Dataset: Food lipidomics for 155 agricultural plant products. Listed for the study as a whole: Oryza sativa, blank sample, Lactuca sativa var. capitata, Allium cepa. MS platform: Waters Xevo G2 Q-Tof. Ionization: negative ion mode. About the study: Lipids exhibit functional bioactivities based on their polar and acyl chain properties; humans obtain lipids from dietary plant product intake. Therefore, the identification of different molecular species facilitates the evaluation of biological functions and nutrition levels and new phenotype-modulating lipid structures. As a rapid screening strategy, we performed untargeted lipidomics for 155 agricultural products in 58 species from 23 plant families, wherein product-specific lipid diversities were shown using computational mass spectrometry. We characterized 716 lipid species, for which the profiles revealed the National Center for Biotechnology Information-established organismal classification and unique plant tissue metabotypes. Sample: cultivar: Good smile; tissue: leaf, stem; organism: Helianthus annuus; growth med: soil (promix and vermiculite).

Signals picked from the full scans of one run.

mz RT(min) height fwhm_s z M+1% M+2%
790.306 0.63 4.1e2 2 - - -
817.317 0.63 3.9e2 4 - - -
255.824 0.63 3.6e2 3 - - -
162.843 0.63 3.1e2 2 - - -
256.959 0.63 1.7e2 3 - - -
169.836 0.64 1.5e2 4 - - -
221.845 0.64 4.9e2 5 - - -
158.977 0.64 2.4e2 3 - - -
252.998 0.64 2.3e2 2 - - -
100.927 0.64 1.8e2 2 - - -
345.060 0.65 4.6e2 4 - - -
378.165 0.65 3.6e2 2 - - -
197.811 0.65 1.9e2 2 - - -
223.845 0.65 1.7e2 2 - - -
259.816 0.65 1.4e2 3 - - -
210.953 0.66 4.0e2 3 - - -
137.011 0.66 3.3e2 1 - - -
446.104 0.66 2.4e2 2 - - -
206.977 0.67 3.6e2 1 - - -
754.338 0.67 3.5e2 2 - - -
791.293 0.67 4.5e2 2 - - -
257.821 0.67 3.8e2 7 - - -
377.158 0.68 5.2e2 2 - - -
341.048 0.68 2.1e2 2 - - -
144.880 0.68 1.9e2 3 - - -
100.934 0.68 6.3e2 2 - - -
210.949 0.68 4.3e2 1 - - -
162.841 0.68 4.0e2 1 - - -
197.808 0.68 2.8e2 4 - - -
236.108 0.68 1.8e2 2 - - -
695.457 0.69 3.6e2 2 - - -
134.036 0.69 3.1e2 2 - - -
345.060 0.70 2.9e2 4 - - -
174.956 0.70 1.7e2 5 - - -
195.814 0.71 2.8e2 4 - - -
182.953 0.71 1.4e2 2 - - -
178.977 0.71 5.4e2 2 - - -
148.050 0.71 1.6e2 2 - - -
134.866 0.72 2.6e2 5 - - -
137.010 0.73 3.4e2 2 - - -
320.720 0.73 2.7e2 4 - - -
295.040 0.73 2.0e2 2 - - -
210.950 0.74 6.6e2 1 - - -
322.714 0.74 3.6e2 4 - - -
195.811 0.74 2.7e2 1 - - -
187.861 0.75 1.5e2 3 - - -
206.977 0.75 5.9e2 1 - - -
345.065 0.75 3.5e2 1 - - -
324.718 0.75 1.8e2 3 - - -
236.108 0.76 1.6e2 2 - - -
162.839 0.76 1.8e2 5 - - -
109.039 0.76 7.3e2 3 - - -
137.014 0.76 1.5e2 2 - - -
263.888 0.77 2.6e2 2 - - -
123.055 0.77 1.6e2 2 - - -
132.867 0.78 2.5e2 4 - - -
142.885 0.78 1.5e2 2 - - -
446.116 0.78 1.5e2 1 - - -
341.046 0.78 2.4e2 2 - - -
818.398 0.78 1.9e2 3 - - -
791.385 0.79 1.9e2 1 - - -
137.009 0.79 2.7e2 1 - - -
206.973 0.79 2.2e2 2 - - -
195.813 0.80 3.2e2 2 - - -
199.809 0.80 2.5e2 1 - - -
322.709 0.81 1.8e2 2 - - -
197.811 0.81 4.1e2 2 - - -
755.416 0.81 3.6e2 3 - - -
210.951 0.82 4.8e2 5 - - -
320.720 0.82 2.6e2 5 - - -
197.806 0.83 3.6e2 1 - - -
341.050 0.83 1.8e2 3 - - -
295.049 0.83 1.8e2 1 - - -
206.977 0.83 2.2e2 3 - - -
263.894 0.83 1.9e2 1 - - -
221.844 0.84 5.6e2 2 - - -
134.863 0.84 2.4e2 4 - - -
162.840 0.84 1.8e2 2 - - -
261.896 0.84 1.8e2 4 - - -
256.956 0.84 1.6e2 2 - - -
756.403 0.85 3.4e2 2 - - -
178.982 0.85 2.2e2 2 - - -
322.718 0.86 2.8e2 6 - - -
257.817 0.86 2.5e2 2 - - -
178.977 0.86 2.4e2 3 - - -
137.008 0.86 2.0e2 2 - - -
197.814 0.86 1.9e2 2 - - -
324.720 0.87 2.9e2 2 - - -
144.882 0.87 2.3e2 3 - - -
180.835 0.88 5.2e2 2 - - -
311.225 0.88 1.8e2 2 - - -
137.029 0.88 1.6e2 2 - - -
197.804 0.88 2.3e2 2 - - -
341.057 0.88 2.0e2 3 - - -
257.819 0.90 2.6e2 2 - - -
252.995 0.90 2.6e2 5 - - -
345.061 0.90 1.7e2 1 - - -
100.934 0.91 4.9e2 5 - - -
210.954 0.92 4.8e2 3 - - -
162.842 0.92 2.1e2 5 - - -
180.841 0.93 6.0e2 6 - - -
195.817 0.93 1.8e2 2 - - -
755.400 0.93 4.2e2 3 - - -
158.975 0.94 4.7e2 3 - - -
320.714 0.94 1.8e2 1 - - -
160.843 0.94 3.6e2 2 - - -
197.815 0.94 1.8e2 3 - - -
463.085 0.95 3.0e2 3 - - -
125.871 0.95 2.5e2 1 - - -
182.838 0.95 2.1e2 2 - - -
106.040 0.95 1.6e2 3 - - -
265.145 0.95 2.8e2 3 - - -
178.981 0.95 1.7e2 1 - - -
134.868 0.95 2.7e2 2 - - -
189.860 0.95 1.9e2 2 - - -
206.970 0.96 3.4e2 3 - - -
123.055 0.96 1.9e2 1 - - -
818.410 0.96 1.6e2 2 - - -
322.717 0.96 2.1e2 3 - - -
109.042 0.97 5.8e2 5 - - -
221.842 0.97 3.6e2 2 - - -
255.821 0.97 3.0e2 1 - - -
197.811 0.98 3.2e2 4 - - -
210.950 0.98 3.0e2 1 - - -
320.723 0.98 3.0e2 1 - - -
257.820 0.98 3.4e2 1 - - -
265.141 0.98 1.9e2 2 - - -
488.129 0.99 2.1e2 5 - - -
137.006 0.99 1.7e2 2 - - -
319.226 0.99 2.6e2 2 - - -
182.834 1.00 2.3e2 1 - - -
178.975 1.00 1.6e2 1 - - -
320.715 1.01 2.6e2 3 - - -
100.935 1.01 4.8e2 3 - - -
109.043 1.01 4.2e2 1 - - -
322.716 1.01 3.7e2 2 - - -
206.975 1.01 3.1e2 2 - - -
490.118 1.01 2.5e2 1 - - -
132.870 1.01 2.2e2 1 - - -
123.054 1.02 2.0e2 2 - - -
197.806 1.02 2.6e2 2 - - -
160.842 1.03 2.2e2 1 - - -
109.037 1.03 3.4e2 2 - - -
109.046 1.03 2.3e2 3 - - -
162.838 1.03 1.4e2 4 - - -
125.872 1.04 1.8e2 2 - - -
197.810 1.05 3.5e2 3 - - -
158.977 1.05 3.3e2 3 - - -
299.864 1.05 1.6e2 3 - - -
160.842 1.06 2.1e2 2 - - -
219.845 1.07 7.4e2 4 - - -
341.055 1.07 3.2e2 1 - - -
695.474 1.07 1.9e2 2 - - -
320.718 1.07 4.3e2 1 - - -
100.934 1.08 6.4e2 4 - - -
693.458 1.08 1.8e2 2 - - -
144.922 1.08 1.8e2 2 - - -
257.817 1.09 3.8e2 2 - - -
134.866 1.09 2.9e2 1 - - -
206.974 1.09 2.2e2 1 - - -
322.716 1.09 2.9e2 2 - - -
252.995 1.09 1.9e2 2 - - -
121.044 1.10 1.7e2 1 - - -
223.839 1.10 1.8e2 4 - - -
257.824 1.10 2.4e2 3 - - -
221.843 1.11 6.8e2 3 - - -
160.848 1.11 2.1e2 2 - - -
255.823 1.12 4.6e2 3 - - -
137.009 1.12 2.2e2 2 - - -
695.467 1.12 2.2e2 1 - - -
123.057 1.12 2.5e2 3 - - -
322.721 1.12 1.9e2 1 - - -
142.880 1.12 1.5e2 2 - - -
320.717 1.13 2.8e2 4 - - -
144.880 1.13 1.8e2 3 - - -
261.895 1.14 4.0e2 1 - - -
134.865 1.14 2.2e2 4 - - -
180.840 1.15 7.4e2 2 - - -
158.978 1.15 3.1e2 1 - - -
137.007 1.16 3.0e2 2 - - -
187.862 1.16 1.8e2 2 - - -
184.950 1.17 1.6e2 2 - - -
257.820 1.17 3.3e2 4 - - -
162.840 1.17 2.7e2 2 - - -
693.434 1.17 2.5e2 2 - - -
252.998 1.17 2.0e2 2 - - -
106.041 1.17 1.7e2 4 - - -
180.843 1.18 5.6e2 2 - - -
293.212 1.19 2.6e2 3 - - -
322.713 1.20 3.2e2 4 - - -
178.982 1.20 1.5e2 2 - - -
158.975 1.20 2.7e2 4 - - -
419.285 1.20 2.0e2 1 - - -
142.880 1.21 2.4e2 3 - - -
199.811 1.21 1.5e2 3 - - -
187.868 1.21 1.8e2 2 - - -
180.840 1.22 7.1e2 4 - - -
197.811 1.23 3.2e2 2 - - -
221.843 1.23 7.2e2 8 - - -
162.841 1.23 2.7e2 1 - - -
318.724 1.23 1.8e2 2 - - -
109.041 1.24 6.1e2 3 - - -
738.348 1.24 3.7e2 1 - - -
669.469 1.24 1.9e2 3 - - -
712.333 1.24 2.6e2 2 - - -
210.950 1.24 4.6e2 4 - - -
134.865 1.24 2.1e2 2 - - -
695.466 1.25 2.2e2 2 - - -
315.256 1.25 1.8e2 2 - - -
263.893 1.25 1.7e2 3 - - -
195.812 1.26 1.9e2 2 - - -
255.827 1.26 4.6e2 4 - - -
711.336 1.27 4.7e2 6 - - -
713.332 1.27 2.6e2 3 - - -
134.868 1.27 1.6e2 2 - - -
738.361 1.27 2.8e2 5 - - -
206.970 1.27 2.5e2 6 - - -
144.877 1.27 2.0e2 3 - - -
137.038 1.27 1.5e2 4 - - -
322.711 1.28 4.8e2 2 - - -
257.815 1.28 3.5e2 5 - - -
562.320 1.29 4.1e2 4 - - -
723.373 1.30 2.4e2 2 - - -
676.364 1.30 2.1e2 2 - - -
194.080 1.30 1.9e2 2 - - -
182.956 1.30 1.5e2 3 - - -
197.811 1.31 4.4e2 2 - - -
160.843 1.31 2.0e2 1 - - -
199.805 1.31 1.7e2 3 - - -
158.978 1.31 6.7e2 1 - - -
252.995 1.32 1.7e2 3 - - -
257.820 1.33 5.2e2 2 - - -
722.372 1.33 5.1e2 3 - - -
474.262 1.33 4.4e2 7 - - -
195.811 1.33 3.3e2 4 - - -
178.978 1.33 2.3e2 3 - - -
197.808 1.34 3.1e2 3 - - -
695.472 1.34 3.3e2 2 - - -
255.824 1.36 4.1e2 2 - - -
297.870 1.36 2.2e2 1 - - -
738.347 1.36 2.1e2 1 - - -
337.247 1.36 1.6e2 2 - - -
210.953 1.36 4.6e2 3 - - -
137.009 1.36 2.3e2 7 - - -
671.485 1.36 3.0e2 2 - - -
320.728 1.36 2.6e2 2 - - -
132.868 1.36 1.7e2 2 - - -
295.047 1.37 1.9e2 3 - - -
257.818 1.38 3.2e2 3 - - -
160.841 1.38 2.8e2 2 - - -
263.891 1.38 2.7e2 2 - - -
142.884 1.38 2.0e2 3 - - -
562.315 1.38 6.2e2 5 - - -
322.715 1.38 4.0e2 2 - - -
475.266 1.38 3.9e2 1 - - -
194.085 1.39 2.0e2 2 - - -
261.893 1.40 2.9e2 1 - - -
195.812 1.41 3.3e2 2 - - -
158.975 1.42 4.2e2 2 - - -
263.893 1.42 2.8e2 2 - - -
100.931 1.43 6.4e2 2 - - -
322.709 1.43 3.9e2 2 - - -
194.082 1.43 1.7e2 2 - - -
297.869 1.43 1.5e2 3 - - -
221.843 1.44 6.4e2 7 - - -
451.314 1.44 4.6e2 2 - - -
180.839 1.44 6.4e2 9 - - -
454.332 1.44 5.4e2 2 - - -
178.978 1.44 3.2e2 1 - - -
451.307 1.45 5.3e2 3 1 34 -
671.466 1.45 3.0e2 2 1 43 -
295.228 1.45 2.2e2 4 - - -
481.257 1.46 6.7e2 7 - - -
257.825 1.46 2.3e2 2 - - -
106.038 1.46 1.7e2 3 - - -
162.841 1.46 1.6e2 6 - - -
160.845 1.46 1.6e2 2 - - -
132.869 1.46 1.6e2 1 - - -
180.843 1.46 6.4e2 8 - - -
578.176 1.46 1.6e2 1 - - -
178.980 1.46 1.6e2 3 - - -
454.326 1.47 6.4e2 5 - - -
695.473 1.47 3.0e2 6 - - -
134.038 1.47 3.0e2 4 - - -
255.825 1.47 2.8e2 5 - - -
293.178 1.47 2.5e2 4 - - -
693.457 1.47 2.0e2 4 - - -
602.206 1.47 1.8e2 7 - - -
640.172 1.48 6.8e2 9 - - -
195.813 1.48 2.5e2 5 - - -
223.842 1.48 2.3e2 3 - - -
101.932 1.48 1.7e2 4 - - -
320.721 1.49 3.9e2 4 - - -
517.317 1.49 2.0e2 3 - - -
210.950 1.49 5.4e2 3 - - -
552.287 1.49 5.3e2 7 - - -
322.715 1.49 2.7e2 7 - - -
206.974 1.49 2.2e2 6 - - -
253.092 1.50 3.3e2 3 - - -
516.317 1.50 2.9e2 5 - - -
123.057 1.51 1.6e2 12 - - -
515.314 1.52 2.5e2 3 - - -
642.181 1.52 1.8e2 4 - - -
197.812 1.55 3.4e2 9 - - -
671.461 1.56 2.2e2 4 - - -
598.325 1.57 4.8e2 8 - - -
158.979 1.57 5.8e2 4 - - -
210.951 1.57 3.3e2 5 - - -
278.216 1.57 3.0e2 4 - - -
142.885 1.57 2.5e2 4 - - -
100.936 1.59 6.2e2 6 - - -
613.230 1.60 4.0e2 9 - - -
674.157 1.60 3.2e2 5 - - -
148.053 1.60 1.5e2 3 - - -
676.156 1.61 6.1e2 4 1 23 -
666.058 1.61 4.1e2 5 - - -
673.287 1.61 3.1e2 6 - - -
612.275 1.62 2.5e2 4 - - -
641.184 1.62 2.5e2 5 - - -
322.721 1.63 2.6e2 4 - - -
351.257 1.63 6.2e2 2 - - -
221.841 1.64 3.6e2 4 - - -
477.278 1.65 3.7e2 2 - - -
672.472 1.65 2.6e2 3 - - -
739.417 1.65 3.8e2 7 - - -
477.292 1.66 4.3e2 4 - - -
695.464 1.66 2.7e2 7 - - -
221.845 1.66 6.0e2 2 - - -
180.838 1.66 6.1e2 2 - - -
195.813 1.66 3.3e2 4 - - -
144.880 1.66 3.3e2 1 - - -
159.984 1.66 1.6e2 2 - - -
322.714 1.67 3.0e2 2 - - -
320.718 1.67 2.1e2 8 - - -
410.299 1.68 2.2e2 1 - - -
694.457 1.68 2.5e2 2 - - -
109.041 1.68 5.7e2 11 - - -
221.842 1.69 6.2e2 6 - - -
257.819 1.69 2.7e2 3 - - -
261.895 1.69 2.4e2 5 - - -
671.470 1.70 5.0e2 3 - - -
197.807 1.71 3.0e2 7 - - -
142.884 1.71 3.0e2 1 - - -
252.995 1.71 1.7e2 2 - - -
409.299 1.71 1.5e2 1 - - -
477.280 1.72 3.3e2 2 - - -
322.711 1.72 2.0e2 2 - - -
564.334 1.72 7.3e2 6 1 40 -
195.818 1.72 3.4e2 2 - - -
830.481 1.72 2.5e2 2 - - -
671.465 1.73 5.4e2 2 - - -
695.466 1.73 4.3e2 3 - - -
210.948 1.73 3.3e2 1 - - -
148.050 1.73 3.2e2 2 - - -
180.839 1.73 5.3e2 2 - - -
257.821 1.73 4.4e2 2 - - -
106.041 1.73 1.8e2 1 - - -
697.472 1.74 2.5e2 2 - - -
739.420 1.74 3.3e2 2 - - -
206.973 1.74 2.9e2 2 - - -
261.892 1.75 2.4e2 2 - - -
671.477 1.75 3.2e2 2 - - -
162.838 1.75 2.3e2 2 - - -
255.825 1.76 2.8e2 2 - - -
195.811 1.76 4.2e2 6 - - -
324.720 1.76 2.5e2 2 - - -
257.817 1.78 4.6e2 4 - - -
379.252 1.79 7.3e2 4 - - -
160.845 1.79 3.8e2 5 - - -
581.321 1.79 3.5e2 3 - - -
648.121 1.80 2.1e2 4 - - -
909.608 1.81 7.1e2 3 1 51 -
695.470 1.81 3.5e2 2 - - -
322.718 1.81 1.8e2 3 - - -
255.821 1.82 2.7e2 3 - - -
583.296 1.83 2.8e2 3 - - -
548.170 1.84 2.2e2 4 - - -
699.383 1.85 4.1e2 5 - - -
724.444 1.86 1.7e2 2 - - -
694.470 1.86 1.6e2 1 - - -
671.470 1.86 4.8e2 3 - - -
721.422 1.86 3.6e2 3 - - -
786.433 1.86 2.9e2 3 - - -
199.803 1.86 2.0e2 4 - - -
613.239 1.86 1.6e2 1 - - -
779.380 1.86 2.4e2 3 - - -
144.882 1.86 1.6e2 2 - - -
259.815 1.86 1.6e2 2 - - -
722.416 1.87 4.1e2 2 - - -
757.402 1.87 2.6e2 3 - - -
723.432 1.87 2.0e2 4 - - -
160.842 1.87 1.5e2 2 - - -
802.427 1.87 4.0e2 3 - - -
137.007 1.87 1.9e2 3 - - -
551.304 1.88 5.9e2 4 - - -
767.421 1.88 4.5e2 3 - - -
785.432 1.88 3.0e2 4 - - -
366.268 1.89 5.7e2 2 - - -
515.328 1.89 5.1e2 3 - - -
640.185 1.89 2.2e2 3 - - -
